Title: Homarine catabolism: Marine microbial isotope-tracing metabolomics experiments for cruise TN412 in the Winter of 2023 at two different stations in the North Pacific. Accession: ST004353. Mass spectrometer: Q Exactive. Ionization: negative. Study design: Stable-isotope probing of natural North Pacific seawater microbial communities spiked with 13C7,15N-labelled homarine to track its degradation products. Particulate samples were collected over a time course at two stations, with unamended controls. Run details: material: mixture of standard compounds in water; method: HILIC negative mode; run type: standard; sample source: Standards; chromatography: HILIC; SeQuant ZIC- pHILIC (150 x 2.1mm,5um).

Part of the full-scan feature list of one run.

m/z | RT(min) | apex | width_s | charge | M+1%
128.034 | 9.72 | 1.2e5 | 11 | - | -
339.905 | 9.74 | 4.9e4 | 35 | - | -
114.935 | 9.74 | 3.9e4 | 11 | - | -
219.175 | 9.74 | 3.3e4 | 8 | - | -
315.084 | 9.75 | 1.2e5 | 15 | - | -
154.947 | 9.75 | 4.5e4 | 32 | - | -
117.018 | 9.75 | 4.1e4 | 26 | - | -
304.067 | 9.75 | 3.5e4 | 13 | - | -
322.065 | 9.77 | 1.2e5 | 15 | - | -
315.096 | 9.79 | 4.8e4 | 18 | - | -
123.901 | 9.79 | 3.4e4 | 10 | - | -
124.061 | 9.80 | 2.9e4 | 17 | - | -
83.024 | 9.82 | 1.5e5 | 7 | - | -
96.969 | 9.86 | 3.2e4 | 6 | - | -
82.960 | 9.86 | 2.9e4 | 6 | - | -
238.949 | 9.88 | 3.5e4 | 14 | - | -
211.912 | 9.88 | 2.3e4 | 10 | - | -
117.928 | 9.89 | 3.6e4 | 44 | - | -
199.170 | 9.89 | 3.4e4 | 12 | - | -
239.140 | 9.89 | 3.1e4 | 8 | - | -
96.984 | 9.89 | 2.1e4 | 10 | - | -
94.992 | 9.91 | 2.9e4 | 17 | - | -
61.027 | 9.94 | 7.8e4 | 17 | - | -
114.935 | 9.94 | 3.3e4 | 11 | - | -
206.952 | 9.94 | 3.2e4 | 10 | - | -
141.000 | 9.95 | 8.7e4 | 7 | - | -
256.947 | 9.97 | 5.3e4 | 16 | - | -
228.070 | 9.97 | 2.7e4 | 5 | - | -
102.055 | 9.98 | 1.3e5 | 12 | - | -
174.994 | 9.98 | 4.9e4 | 14 | - | -
78.918 | 9.98 | 3.2e4 | 31 | - | -
78.966 | 9.98 | 2.4e4 | 5 | - | -
117.003 | 10.01 | 5.9e4 | 15 | - | -
268.104 | 10.01 | 5.2e4 | 19 | - | -
107.049 | 10.01 | 3.8e4 | 6 | - | -
82.960 | 10.01 | 3.2e4 | 6 | - | -
145.122 | 10.01 | 3.0e4 | 18 | - | -
61.027 | 10.03 | 6.3e4 | 15 | - | -
206.103 | 10.03 | 5.6e4 | 18 | - | -
95.975 | 10.05 | 9.8e4 | 27 | - | -
